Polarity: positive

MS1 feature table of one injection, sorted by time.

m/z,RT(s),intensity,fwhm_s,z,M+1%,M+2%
286.896,888,2.3e1,6,-,-,-
602.567,889,4.4e1,8,-,-,-
464.432,889,2.6e1,5,-,-,-
467.444,889,1.9e1,6,-,-,-
534.500,889,6.9e1,4,-,-,-
139.990,889,6.3e1,4,-,-,-
110.021,889,5.3e1,4,-,-,-
521.476,889,2.5e1,7,-,-,-
555.581,889,2.2e1,4,-,-,-
502.437,889,2.0e1,3,-,-,-
730.714,889,1.1e1,4,-,-,-
726.475,889,8.1e0,2,-,-,-
482.467,890,5.4e1,7,-,-,-
588.565,890,4.3e1,3,-,-,-
188.994,890,2.1e1,6,-,-,-
140.997,890,6.4e1,3,-,-,-
512.511,890,4.1e1,4,-,-,-
548.517,891,6.4e1,3,-,-,-
546.507,891,5.1e1,4,-,-,-
686.666,891,2.0e1,5,-,-,-
680.690,891,1.7e1,4,-,-,-
284.917,892,4.7e1,4,-,-,-
682.704,892,8.1e0,3,-,-,-
552.545,892,6.6e1,8,-,-,-
616.593,892,4.4e1,6,-,-,-
478.434,892,4.0e1,8,-,-,-
636.650,893,3.6e1,7,-,-,-
623.614,893,2.6e1,4,-,-,-
224.994,893,3.0e1,4,-,-,-
566.562,894,7.5e1,5,-,-,-
144.977,894,4.1e1,5,-,-,-
676.666,894,3.6e1,6,1,50,-
608.606,894,5.7e1,6,-,-,-
634.635,894,5.2e1,10,-,-,-
565.514,894,2.3e1,5,-,-,-
562.530,895,6.9e1,3,-,-,-
663.640,895,1.6e1,4,-,-,-
576.547,896,6.1e1,5,-,-,-
498.515,896,5.0e1,6,-,-,-
586.545,896,2.6e1,4,-,-,-
154.973,898,4.3e1,6,-,-,-
596.599,898,5.2e1,4,-,-,-
452.418,899,2.3e1,4,-,-,-
705.666,899,1.8e1,5,-,-,-
539.526,900,3.4e1,6,-,-,-
113.965,900,3.0e1,8,-,-,-
685.634,900,1.7e1,5,-,-,-
644.612,901,4.4e1,7,-,-,-
601.532,901,2.4e1,4,-,-,-
103.954,901,1.2e1,4,-,-,-
498.496,901,5.1e1,4,-,-,-
586.534,901,4.2e1,3,-,-,-
530.456,901,2.6e1,5,-,-,-
413.306,901,2.6e1,6,-,-,-
609.610,902,3.9e1,4,-,-,-
593.556,902,3.5e1,7,-,-,-
115.972,902,2.1e1,4,-,-,-
500.485,902,2.0e1,3,-,-,-
666.663,902,3.6e1,3,-,-,-
621.627,902,3.5e1,5,-,-,-
561.522,902,2.9e1,4,-,-,-
663.660,902,2.0e1,5,-,-,-
520.488,903,8.3e1,4,-,-,-
565.550,903,4.2e1,3,-,-,-
718.689,903,2.6e1,4,-,-,-
506.465,903,7.5e1,8,1,39,-
146.978,903,3.1e1,10,-,-,-
672.608,903,2.0e1,3,-,-,-
608.607,904,6.5e1,4,-,-,-
256.905,904,2.4e1,4,-,-,-
634.621,904,6.9e1,7,-,-,-
532.485,904,6.8e1,10,-,-,-
607.582,904,3.0e1,3,-,-,-
672.701,904,2.4e1,5,-,-,-
496.489,905,8.6e1,16,-,-,-
594.599,905,8.6e1,4,-,-,-
480.441,905,3.9e1,3,-,-,-
589.558,905,3.8e1,3,-,-,-
544.457,905,3.3e1,5,-,-,-
512.510,906,6.6e1,4,-,-,-
188.992,906,2.4e1,3,-,-,-
145.960,906,5.8e1,5,-,-,-
616.578,906,5.2e1,4,-,-,-
482.470,907,6.9e1,10,-,-,-
110.945,907,1.5e1,7,-,-,-
103.963,907,1.6e1,6,-,-,-
282.908,907,1.5e1,5,-,-,-
574.541,908,7.6e1,8,-,-,-
583.581,908,3.0e1,4,-,-,-
699.658,908,1.8e1,4,-,-,-
195.991,908,1.4e1,5,-,-,-
662.649,909,5.5e1,4,-,-,-
545.486,909,2.5e1,9,-,-,-
568.567,909,7.0e1,3,-,-,-
690.672,909,3.9e1,4,-,-,-
684.609,909,3.0e1,4,-,-,-
144.985,910,8.9e1,9,-,-,-
658.619,910,5.6e1,5,-,-,-
284.916,910,4.9e1,12,-,-,-
101.008,910,2.9e1,6,-,-,-
663.723,910,1.9e1,7,-,-,-
109.523,910,1.6e1,4,-,-,-
100.014,911,7.2e1,27,-,-,-
632.601,911,6.2e1,3,-,-,-
605.572,911,3.4e1,4,-,-,-
102.089,911,2.0e1,5,-,-,-
158.965,911,2.9e1,9,-,-,-
480.466,912,4.6e1,5,-,-,-
114.018,912,3.7e1,15,-,-,-
183.966,912,3.3e1,5,-,-,-
645.622,912,2.7e1,4,-,-,-
604.569,912,7.7e1,4,-,-,-
579.554,912,5.0e1,4,-,-,-
614.549,912,4.5e1,3,-,-,-
639.649,912,3.2e1,4,-,-,-
587.544,913,3.4e1,4,-,-,-
302.911,913,2.1e1,3,-,-,-
507.454,913,2.1e1,5,-,-,-
140.994,914,9.0e1,8,-,-,-
596.610,914,7.4e1,6,-,-,-
145.960,914,6.3e1,8,-,-,-
696.636,914,2.1e1,4,-,-,-
605.562,914,5.2e1,2,-,-,-
512.523,915,8.2e1,6,-,-,-
496.473,915,6.5e1,4,-,-,-
525.512,915,5.4e1,6,-,-,-
315.905,915,1.4e1,5,-,-,-
602.575,915,7.6e1,3,-,-,-
688.675,915,4.3e1,3,-,-,-
653.639,915,3.2e1,7,-,-,-
111.280,915,2.2e1,20,-,-,-
103.957,915,1.6e1,9,-,-,-
646.605,916,5.9e1,6,-,-,-
131.530,916,1.3e1,3,-,-,-
565.545,916,7.3e1,7,-,-,-
616.591,916,7.2e1,7,-,-,-
471.326,916,5.1e1,8,-,-,-
492.451,916,5.1e1,5,-,-,-
113.969,916,4.4e1,7,-,-,-
146.980,916,3.5e1,5,-,-,-
618.594,917,8.5e1,6,-,-,-
591.564,917,5.3e1,4,-,-,-
533.473,917,3.1e1,4,-,-,-
519.466,917,3.9e1,4,-,-,-
413.294,917,3.3e1,4,-,-,-
665.654,917,2.4e1,3,-,-,-
144.983,918,7.2e1,5,-,-,-
703.696,918,2.5e1,5,-,-,-
624.643,918,8.4e1,5,-,-,-
494.477,918,7.9e1,12,-,-,-
471.307,919,4.6e1,5,-,-,-
561.530,919,4.1e1,5,-,-,-
102.092,919,1.6e1,5,-,-,-
196.007,919,1.4e1,5,-,-,-
563.540,919,6.8e1,12,-,-,-
638.646,919,6.7e1,6,-,-,-
542.547,920,6.5e1,9,-,-,-
511.480,920,4.1e1,4,-,-,-
478.453,920,3.2e1,5,-,-,-
154.975,920,2.6e1,3,-,-,-
546.505,921,8.3e1,9,-,-,-
547.484,921,3.7e1,6,-,-,-
629.604,921,3.1e1,5,-,-,-
603.535,922,3.6e1,4,-,-,-
506.478,922,6.6e1,4,-,-,-
492.448,922,5.1e1,4,-,-,-
531.447,922,2.9e1,3,-,-,-
466.437,923,3.7e1,5,-,-,-
559.488,923,3.2e1,6,-,-,-
454.429,923,2.2e1,4,-,-,-
140.995,923,9.1e1,7,-,-,-
551.547,923,8.2e1,4,-,-,-
687.693,923,1.9e1,6,-,-,-
583.595,924,4.0e1,4,-,-,-
645.626,924,3.0e1,4,-,-,-
286.916,924,2.1e1,5,-,-,-
512.525,924,8.5e1,4,-,-,-
644.608,925,6.5e1,4,-,-,-
241.890,925,3.1e1,8,-,-,-
605.587,925,5.7e1,9,-,-,-
629.595,925,2.6e1,5,-,-,-
666.658,926,5.2e1,3,-,-,-
115.966,926,2.2e1,6,-,-,-
493.452,926,2.7e1,3,-,-,-
471.338,926,2.5e1,4,-,-,-
727.645,926,1.6e1,4,-,-,-
699.658,927,2.4e1,3,-,-,-
593.583,927,6.6e1,5,-,-,-
692.704,927,4.5e1,5,-,-,-
612.521,927,3.3e1,6,-,-,-
111.281,927,1.3e1,5,-,-,-
101.014,928,2.8e1,4,-,-,-
144.983,928,8.4e1,4,-,-,-
658.620,928,6.2e1,5,-,-,-
675.643,928,3.5e1,5,-,-,-
600.550,929,7.1e1,6,-,-,-
541.543,929,5.8e1,5,-,-,-
607.624,929,5.7e1,4,-,-,-
114.016,929,3.3e1,4,-,-,-
577.547,929,7.9e1,5,-,-,-
547.500,930,4.3e1,5,-,-,-
413.300,930,3.3e1,4,-,-,-
717.694,930,2.3e1,6,-,-,-
520.476,930,5.8e1,5,-,-,-
583.602,930,4.8e1,3,-,-,-
577.558,932,7.6e1,6,-,-,-
100.024,932,2.3e1,4,-,-,-
113.959,932,1.7e1,6,-,-,-
653.674,932,2.7e1,8,-,-,-
146.974,933,4.6e1,4,-,-,-
101.510,933,3.4e1,14,-,-,-
494.473,933,8.5e1,4,-,-,-
571.571,933,3.4e1,8,-,-,-
704.675,934,3.9e1,4,-,-,-
100.014,934,3.9e1,6,-,-,-
587.525,934,4.0e1,5,-,-,-
114.019,934,2.3e1,3,-,-,-
521.478,935,4.3e1,4,-,-,-
158.966,935,3.8e1,4,-,-,-
553.546,935,8.5e1,4,-,-,-
539.535,935,8.4e1,11,-,-,-
144.986,935,8.1e1,2,-,-,-
484.486,935,7.2e1,7,-,-,-
724.678,936,2.6e1,6,-,-,-
140.999,936,6.9e1,23,-,-,-
145.960,937,4.8e1,10,-,-,-
470.453,937,4.2e1,5,-,-,-
668.646,937,3.9e1,5,-,-,-
532.485,938,7.3e1,3,-,-,-
689.676,938,3.8e1,4,-,-,-
186.973,938,6.4e1,4,-,-,-
142.990,938,3.1e1,5,-,-,-
454.449,938,2.2e1,4,-,-,-
496.478,939,8.3e1,7,-,-,-
652.664,939,8.3e1,5,-,-,-
507.470,939,3.1e1,8,-,-,-
113.969,939,2.5e1,4,-,-,-
144.989,939,8.2e1,4,-,-,-
623.615,939,6.3e1,4,-,-,-
183.972,940,1.9e1,5,-,-,-
440.444,940,1.9e1,4,-,-,-
103.962,940,1.8e1,4,-,-,-
546.491,941,7.3e1,4,-,-,-
663.674,941,5.8e1,6,-,-,-
730.710,941,3.6e1,5,-,-,-
456.445,941,3.3e1,3,-,-,-
619.594,941,7.0e1,6,-,-,-
521.494,941,4.3e1,3,-,-,-
614.575,942,7.1e1,4,-,-,-
145.950,942,3.0e1,6,-,-,-
101.514,942,1.6e1,4,-,-,-
688.664,943,6.6e1,4,-,-,-
523.501,943,5.6e1,5,-,-,-
498.507,943,8.9e1,4,-,-,-
556.565,943,6.0e1,4,-,-,-
611.626,943,5.8e1,6,-,-,-
595.598,944,8.2e1,3,-,-,-
626.627,944,6.6e1,4,-,-,-
468.461,944,3.9e1,3,-,-,-
617.561,945,5.4e1,3,-,-,-
551.538,946,8.4e1,5,-,-,-
103.955,946,2.6e1,5,-,-,-
710.710,946,2.2e1,5,-,-,-
494.476,947,7.3e1,4,-,-,-
395.218,948,4.9e1,4,-,-,-
603.556,949,7.1e1,4,-,-,-
407.339,949,5.5e1,3,-,-,-
732.770,949,2.8e1,3,-,-,-
521.490,949,4.3e1,3,-,-,-
483.491,949,2.3e1,6,-,-,-
496.489,950,8.8e1,15,-,-,-
688.679,950,8.7e1,4,-,-,-
143.961,950,7.6e1,11,-,-,-
498.489,950,7.0e1,4,-,-,-
508.484,950,8.5e1,4,-,-,-
692.705,950,6.2e1,4,-,-,-
528.523,950,5.1e1,3,-,-,-
226.949,950,4.2e1,6,-,-,-
637.642,951,7.2e1,5,-,-,-
485.355,951,4.7e1,7,-,-,-
766.706,951,1.8e1,4,-,-,-
539.539,951,8.2e1,7,-,-,-
647.619,951,7.1e1,7,-,-,-
514.539,951,4.4e1,5,-,-,-
722.658,951,4.4e1,3,-,-,-
655.629,951,3.8e1,4,-,-,-
674.664,952,8.9e1,8,-,-,-
558.509,952,6.3e1,5,-,-,-
700.682,952,5.6e1,7,-,-,-
542.552,952,7.5e1,7,-,-,-
484.473,952,4.9e1,4,-,-,-
112.516,952,4.5e1,4,-,-,-
103.957,952,2.4e1,4,-,-,-
692.722,953,7.7e1,3,-,-,-
619.604,953,7.5e1,5,-,-,-
719.709,953,1.9e1,4,-,-,-
631.605,954,6.6e1,7,-,-,-
113.017,954,6.1e1,12,-,-,-
521.467,954,3.1e1,4,-,-,-
735.749,954,1.6e1,4,-,-,-
113.020,954,6.0e1,6,-,-,-
663.641,954,5.7e1,4,-,-,-
561.478,954,4.4e1,4,-,-,-
529.378,954,2.5e1,3,-,-,-
642.599,955,7.6e1,4,-,-,-
589.545,955,7.4e1,4,-,-,-
499.500,955,3.9e1,4,-,-,-
145.961,955,3.8e1,9,-,-,-
625.620,956,5.7e1,5,-,-,-
441.330,956,6.7e1,5,-,-,-
541.552,956,6.5e1,6,-,-,-
629.576,956,5.8e1,5,-,-,-
146.986,956,4.5e1,4,-,-,-
544.454,957,3.2e1,3,-,-,-
605.574,958,9.1e1,4,-,-,-
670.646,958,5.3e1,3,-,-,-
627.593,958,2.7e1,6,-,-,-
284.288,959,5.9e1,4,-,-,-
722.727,959,2.4e1,3,-,-,-
143.963,959,7.1e1,18,-,-,-
141.000,959,4.6e1,6,-,-,-
508.492,960,8.6e1,9,-,-,-
586.545,960,8.0e1,6,-,-,-
651.661,960,7.1e1,6,-,-,-
728.693,960,3.2e1,3,-,-,-
506.474,960,7.6e1,5,-,-,-
468.441,960,3.3e1,4,-,-,-
635.624,961,7.0e1,5,-,-,-
110.020,961,6.7e1,15,-,-,-
683.628,961,2.3e1,4,-,-,-
647.627,961,6.1e1,4,-,-,-
158.970,961,4.7e1,3,-,-,-
712.645,961,2.6e1,5,-,-,-
603.573,962,8.1e1,6,-,-,-
656.630,962,7.3e1,3,-,-,-
720.717,962,4.8e1,4,-,-,-
182.974,962,7.9e1,6,-,-,-
520.491,962,7.4e1,7,-,-,-
482.481,962,6.9e1,5,-,-,-
556.615,962,5.7e1,3,-,-,-
695.678,962,3.3e1,5,-,-,-
649.646,963,6.4e1,4,-,-,-
654.653,963,5.1e1,11,-,-,-
530.471,963,3.7e1,4,-,-,-
701.681,963,2.3e1,3,-,-,-
591.560,963,8.9e1,4,-,-,-
572.523,963,6.6e1,3,-,-,-
615.539,963,4.9e1,4,-,-,-
661.649,964,6.9e1,5,-,-,-
643.601,964,4.1e1,7,-,-,-
466.435,964,2.9e1,4,-,-,-
546.504,964,7.9e1,12,-,-,-
721.547,964,2.8e1,6,-,-,-
551.524,965,8.4e1,6,-,-,-
637.642,965,7.8e1,4,-,-,-
684.647,965,5.8e1,5,-,-,-
509.487,965,3.8e1,3,-,-,-
698.711,966,3.1e1,5,-,-,-
678.689,967,8.5e1,5,-,-,-
716.709,967,5.4e1,4,-,-,-
508.479,967,8.0e1,6,-,-,-
541.555,967,5.7e1,3,-,-,-
506.491,967,4.0e1,4,-,-,-
141.965,968,8.7e1,6,-,-,-
663.671,968,6.5e1,3,-,-,-
556.557,968,7.5e1,5,-,-,-
535.502,968,6.5e1,4,-,-,-
679.668,968,5.3e1,4,-,-,-
139.994,968,4.1e1,5,-,-,-
708.709,968,4.1e1,4,-,-,-
140.997,968,3.4e1,5,-,-,-
525.519,969,7.2e1,3,-,-,-
500.518,970,3.3e1,7,-,-,-
509.462,970,3.3e1,5,-,-,-
682.594,970,2.7e1,5,-,-,-
561.511,970,5.2e1,5,-,-,-
362.931,970,3.6e1,8,-,-,-
591.564,971,8.3e1,9,-,-,-
508.486,971,8.0e1,12,-,-,-
103.959,971,3.4e1,9,-,-,-
111.518,971,3.2e1,5,-,-,-
563.529,971,8.2e1,4,-,-,-
509.481,971,4.8e1,5,-,-,-
736.787,971,1.9e1,5,-,-,-
338.342,972,4.7e1,5,-,-,-
492.447,972,3.8e1,5,-,-,-
635.614,972,7.3e1,7,-,-,-
665.665,972,6.1e1,4,-,-,-
702.672,972,5.6e1,3,-,-,-
586.543,972,5.5e1,3,-,-,-
583.600,973,7.8e1,4,-,-,-
223.988,973,2.9e1,6,-,-,-
326.877,973,2.0e1,4,-,-,-
502.435,973,2.3e1,7,-,-,-
478.439,974,3.0e1,4,-,-,-
113.014,974,2.3e1,3,-,-,-
140.999,975,3.8e1,7,-,-,-
429.286,975,2.4e1,5,-,-,-
649.638,975,7.8e1,7,-,-,-
617.572,975,7.2e1,4,-,-,-
